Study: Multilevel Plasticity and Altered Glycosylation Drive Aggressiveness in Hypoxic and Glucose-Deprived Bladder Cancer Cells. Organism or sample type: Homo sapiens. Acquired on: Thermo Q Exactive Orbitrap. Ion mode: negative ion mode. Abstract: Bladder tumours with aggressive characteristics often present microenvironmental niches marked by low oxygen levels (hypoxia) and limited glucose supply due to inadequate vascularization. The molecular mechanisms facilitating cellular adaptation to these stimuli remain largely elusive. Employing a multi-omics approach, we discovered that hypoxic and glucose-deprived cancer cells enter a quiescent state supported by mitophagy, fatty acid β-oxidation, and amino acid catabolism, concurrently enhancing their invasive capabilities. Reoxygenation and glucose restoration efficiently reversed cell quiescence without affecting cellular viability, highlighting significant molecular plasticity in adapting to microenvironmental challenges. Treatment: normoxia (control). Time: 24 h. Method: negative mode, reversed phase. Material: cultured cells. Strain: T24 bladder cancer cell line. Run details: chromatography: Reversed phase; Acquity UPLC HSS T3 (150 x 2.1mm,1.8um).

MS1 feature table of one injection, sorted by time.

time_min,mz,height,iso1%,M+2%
13.99,186.017,3.8e4,-,-
14.01,118.926,2.3e5,-,-
14.01,836.541,8.7e4,-,-
14.01,116.924,5.0e4,-,-
14.01,144.986,4.0e4,-,-
14.04,182.982,4.2e4,-,-
14.08,128.996,1.5e5,-,-
14.10,127.926,9.3e4,-,-
14.10,170.010,5.0e4,-,-
14.10,128.009,3.9e4,-,-
14.10,180.016,3.9e4,-,-
14.12,103.003,7.9e4,-,-
14.12,909.554,6.2e4,-,-
14.12,504.728,5.7e4,-,-
14.12,423.281,4.9e4,-,-
14.12,221.013,4.3e4,-,-
14.12,201.906,4.3e4,-,-
14.15,112.954,1.1e5,-,-
14.15,621.440,8.0e4,-,-
14.15,437.269,7.5e4,-,-
14.15,187.098,4.1e4,-,-
14.17,146.960,9.0e4,-,-
14.17,156.991,7.2e4,-,-
14.17,189.041,4.2e4,-,-
14.17,280.946,3.8e4,-,-
14.19,148.906,3.3e5,-,-
14.19,244.807,4.4e4,-,-
14.21,492.222,5.1e4,-,-
14.21,175.037,4.5e4,-,-
14.21,117.924,4.0e4,-,-
14.23,742.543,7.3e4,-,-
14.23,154.965,4.0e4,-,-
14.26,805.583,2.8e5,-,-
14.26,857.522,7.7e4,-,-
14.26,759.543,7.1e4,-,-
14.26,116.961,5.6e4,-,-
14.26,397.333,4.8e4,-,-
14.26,294.184,4.1e4,-,-
14.28,463.285,5.5e5,-,-
14.28,835.538,1.7e5,-,-
14.28,128.996,1.3e5,-,-
14.28,869.560,6.1e4,-,-
14.28,766.546,4.7e4,-,-
14.30,116.933,1.0e5,-,-
14.30,112.989,5.7e4,-,-
14.32,112.954,1.0e5,-,-
14.32,166.993,9.7e4,-,-
14.35,573.487,1.2e5,42,-
14.35,183.042,4.3e4,-,-
14.35,285.009,4.1e4,-,-
14.37,268.006,1.0e5,-,-
14.37,133.015,9.2e4,-,-
14.37,366.986,3.9e4,-,-
14.39,464.288,1.5e5,-,-
14.39,156.991,6.2e4,-,-
14.39,546.468,4.0e4,-,-
14.41,128.996,1.5e5,-,-
14.41,248.969,7.3e4,-,-
14.41,721.506,6.3e4,-,-
14.44,148.906,3.9e5,-,-
14.44,95.007,4.2e4,-,-
14.46,396.274,7.2e4,-,-
14.46,248.964,4.6e4,-,-
14.46,180.016,3.9e4,-,-
14.48,311.297,5.0e5,23,-
14.48,133.015,9.3e4,-,-
14.48,116.933,9.1e4,-,-
14.48,262.010,6.4e4,-,-
14.48,369.879,6.4e4,-,-
14.48,280.946,4.0e4,-,-
14.50,243.954,3.8e4,-,-
14.50,186.914,3.7e4,-,-
14.57,337.313,6.1e5,29,-
14.57,128.996,1.6e5,-,-
14.57,847.585,8.3e4,-,-
14.57,146.017,4.8e4,-,-
14.57,75.008,3.8e4,-,-
14.57,353.344,3.7e4,-,-
14.59,422.290,4.6e4,-,-
14.59,136.942,4.3e4,-,-
14.59,200.955,4.2e4,-,-
14.62,133.015,9.6e4,-,-
14.62,313.080,3.7e4,-,-
14.64,146.004,6.9e4,-,-
14.64,156.991,5.9e4,-,-
14.66,188.032,4.2e4,-,-
14.66,99.008,3.9e4,-,-
14.68,172.958,4.1e4,-,-
14.70,148.906,3.4e5,-,-
14.75,133.015,8.2e4,-,-
14.75,134.035,4.9e4,-,-
14.75,145.050,4.9e4,-,-
14.75,212.093,4.4e4,-,-
14.77,377.274,8.2e4,-,-
14.79,703.522,9.3e4,-,-
14.82,863.563,5.3e4,-,-
14.82,884.542,5.3e4,-,-
14.82,146.016,5.2e4,-,-
14.82,131.071,4.1e4,-,-
14.84,135.044,5.1e4,-,-
14.86,156.991,6.2e4,-,-
14.88,248.969,7.0e4,-,-
14.88,146.005,6.8e4,-,-
14.88,147.969,3.9e4,-,-
14.91,363.328,2.2e5,24,-
14.91,855.507,8.0e4,-,-
14.93,171.066,4.2e4,-,-
14.95,133.015,8.4e4,-,-
14.97,725.516,5.3e5,-,-
14.97,160.868,2.8e5,-,-
14.97,128.996,1.5e5,-,-
14.97,127.926,8.8e4,-,-
14.97,463.311,5.0e4,-,-
14.97,360.971,3.8e4,-,-
15.00,116.933,1.2e5,-,-
15.00,883.538,1.2e5,-,-
15.00,372.990,5.1e4,-,-
15.00,146.019,3.9e4,-,-
15.02,117.055,4.0e4,-,-
15.04,128.996,1.5e5,-,-
15.04,344.958,3.9e4,-,-
15.06,727.532,6.5e5,-,-
15.08,187.013,4.6e5,-,-
15.08,702.519,3.8e5,-,-
15.08,806.586,7.7e4,-,-
15.08,146.005,6.7e4,-,-
15.08,167.877,6.1e4,-,-
15.08,148.025,4.8e4,-,-
15.08,182.982,3.9e4,-,-
15.11,83.024,6.0e5,-,-
15.11,804.580,5.4e5,-,-
15.11,699.500,2.9e5,44,-
15.11,264.969,2.1e5,-,-
15.11,830.596,1.9e5,49,-
15.11,84.008,1.3e5,-,-
15.11,116.933,1.2e5,-,-
15.11,778.563,8.7e4,71,-
15.11,133.015,8.1e4,-,-
15.11,860.542,6.7e4,-,-
15.11,156.991,6.5e4,-,-
15.13,828.581,6.7e4,-,-
15.13,719.490,4.7e4,-,-
15.13,854.596,4.0e4,-,-
15.15,728.535,2.8e5,28,-
15.15,113.024,5.5e4,-,-
15.15,285.009,4.2e4,-,-
15.17,726.519,2.5e5,-,-
15.17,313.080,5.2e4,-,-
15.17,185.118,4.3e4,-,-
15.17,170.010,3.7e4,-,-
15.20,145.995,1.2e5,-,-
15.20,144.900,4.5e4,-,-
15.22,116.933,1.1e5,-,-
15.24,585.487,8.4e4,-,-
15.24,248.969,6.6e4,-,-
15.26,906.620,2.4e5,62,25
15.26,896.591,1.1e5,65,46
15.26,860.613,6.1e4,-,-
15.26,203.056,4.2e4,-,-
15.29,923.611,1.3e5,49,-
15.29,194.856,7.3e4,-,-
15.31,253.218,7.5e4,-,-
15.31,269.250,4.7e4,-,-
15.33,129.991,2.0e5,-,-
15.33,202.009,6.3e4,-,-
15.33,159.102,4.3e4,-,-
15.33,186.914,3.8e4,-,-
15.35,159.975,2.7e5,-,-
15.35,569.456,2.5e5,34,-
15.35,542.436,9.6e4,-,-
15.35,552.466,5.5e4,-,-
15.35,223.029,5.2e4,-,-
15.35,766.546,4.5e4,-,-
15.35,152.002,4.4e4,-,-
15.35,187.037,4.3e4,-,-
15.35,126.030,4.1e4,-,-
15.35,151.014,4.0e4,-,-
15.38,101.980,3.1e5,-,-
15.38,100.933,2.9e5,-,-
15.38,117.918,1.4e5,-,-
15.38,368.243,1.4e5,-,-
15.38,340.213,1.1e5,-,-
15.38,748.531,9.6e4,-,-
15.38,256.237,8.4e4,-,-
15.38,146.985,8.0e4,-,-
15.38,169.928,6.7e4,-,-
15.38,477.327,6.3e4,-,-
15.38,103.972,6.1e4,-,-
15.38,156.991,5.7e4,-,-
15.38,137.024,4.8e4,-,-
15.38,832.606,4.7e4,-,-
15.38,167.002,3.8e4,-,-
15.40,162.939,2.9e5,-,-
15.40,861.554,2.5e5,57,-
15.40,121.943,2.4e5,-,-
15.40,167.931,2.3e5,-,-
15.40,113.926,1.9e5,-,-
15.40,127.025,1.8e5,-,-
15.40,881.523,1.3e5,50,-
15.40,859.538,1.3e5,-,-
